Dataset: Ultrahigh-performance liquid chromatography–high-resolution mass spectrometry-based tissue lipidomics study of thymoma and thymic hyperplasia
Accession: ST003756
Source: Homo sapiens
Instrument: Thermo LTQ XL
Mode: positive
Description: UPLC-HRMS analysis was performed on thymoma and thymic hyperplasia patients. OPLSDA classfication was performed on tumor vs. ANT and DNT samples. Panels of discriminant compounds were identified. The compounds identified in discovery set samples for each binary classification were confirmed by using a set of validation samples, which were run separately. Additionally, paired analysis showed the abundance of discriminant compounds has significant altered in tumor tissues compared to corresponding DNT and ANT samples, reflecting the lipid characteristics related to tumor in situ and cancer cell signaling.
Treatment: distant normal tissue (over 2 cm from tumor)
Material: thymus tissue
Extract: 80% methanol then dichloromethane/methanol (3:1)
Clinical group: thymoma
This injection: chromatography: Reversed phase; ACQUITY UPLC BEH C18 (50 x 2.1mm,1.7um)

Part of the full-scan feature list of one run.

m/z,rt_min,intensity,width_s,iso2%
974.908,17.44,2.6e3,9,-
109.075,17.45,3.2e3,5,-
331.339,17.45,2.6e3,10,-
857.754,17.47,1.4e4,7,25
873.728,17.47,4.1e3,5,-
930.886,17.47,3.3e3,12,-
359.010,17.47,3.3e3,10,-
298.346,17.47,2.8e3,8,-
299.305,17.47,2.5e3,7,-
103.429,17.50,3.5e4,8,-
196.807,17.50,1.2e4,5,-
121.118,17.50,4.8e3,14,-
103.540,17.52,2.2e4,6,-
948.854,17.52,4.9e3,9,-
833.240,17.52,3.9e3,13,-
909.785,17.53,7.3e4,7,18
103.764,17.53,6.0e4,7,-
103.876,17.53,1.0e4,7,-
226.211,17.53,9.7e3,7,-
935.800,17.53,7.7e3,10,-
984.891,17.53,6.5e3,10,-
988.926,17.53,5.6e3,9,-
226.461,17.53,5.3e3,7,-
219.707,17.53,4.6e3,6,-
876.776,17.53,3.9e3,8,-
922.840,17.53,3.3e3,7,-
888.873,17.53,2.7e3,5,-
883.770,17.55,3.2e4,7,-
925.758,17.55,2.2e4,8,23
100.873,17.55,1.9e4,6,-
196.803,17.55,1.6e4,9,-
899.743,17.55,7.8e3,7,-
822.787,17.55,4.0e3,11,-
848.804,17.55,3.9e3,10,-
305.078,17.55,3.5e3,22,-
198.700,17.55,2.9e3,6,-
284.294,17.55,2.8e3,14,-
904.754,17.57,1.1e4,8,-
905.007,17.57,4.0e3,5,-
605.506,17.57,3.7e3,6,-
196.724,17.57,3.1e3,13,-
120.065,17.57,3.0e3,5,-
198.689,17.58,6.6e3,10,-
502.290,17.58,5.7e3,3,-
879.753,17.58,4.5e3,7,-
887.793,17.58,4.3e3,9,-
878.758,17.58,3.9e3,7,-
374.361,17.58,3.7e3,16,-
1040.993,17.58,2.5e3,5,-
876.826,17.60,7.1e3,9,-
925.804,17.60,2.7e3,7,-
786.767,17.61,1.0e4,6,-
196.800,17.61,1.0e4,6,-
876.779,17.61,4.7e3,13,-
384.934,17.61,3.3e3,30,-
866.815,17.63,3.8e4,11,-
944.859,17.63,1.3e4,10,-
888.836,17.63,5.0e3,11,-
760.752,17.63,4.5e3,6,-
897.787,17.63,3.9e3,7,-
970.877,17.63,3.0e3,11,-
946.876,17.65,4.7e4,8,17
862.820,17.65,1.2e4,8,-
102.095,17.65,4.9e3,5,-
923.801,17.65,3.7e3,5,-
836.804,17.67,1.1e4,8,-
891.851,17.67,4.6e3,8,-
885.784,17.70,8.9e3,12,31
100.986,17.70,7.0e3,5,-
972.892,17.70,5.2e3,15,-
906.256,17.70,2.5e3,13,-
936.893,17.72,5.6e3,3,-
806.791,17.72,5.4e3,5,-
901.758,17.72,3.9e3,4,-
880.788,17.72,3.2e3,5,-
880.869,17.72,3.2e3,10,-
904.807,17.73,4.4e3,10,-
965.861,17.75,2.7e3,8,-
960.892,17.77,7.4e4,7,18
958.876,17.77,3.1e4,9,-
103.653,17.77,1.6e4,5,-
103.764,17.77,4.9e3,4,-
953.789,17.77,2.9e3,4,-
1012.922,17.77,2.9e3,9,-
986.906,17.79,1.2e4,9,-
850.817,17.79,3.5e3,11,-
916.902,17.79,2.8e3,7,-
100.762,17.80,3.3e4,6,-
100.874,17.80,1.9e4,5,-
103.877,17.80,1.5e4,5,-
937.816,17.80,4.5e3,7,-
911.800,17.82,1.2e4,7,18
196.807,17.82,7.8e3,12,-
927.773,17.82,4.6e3,8,-
895.848,17.92,1.2e4,9,-
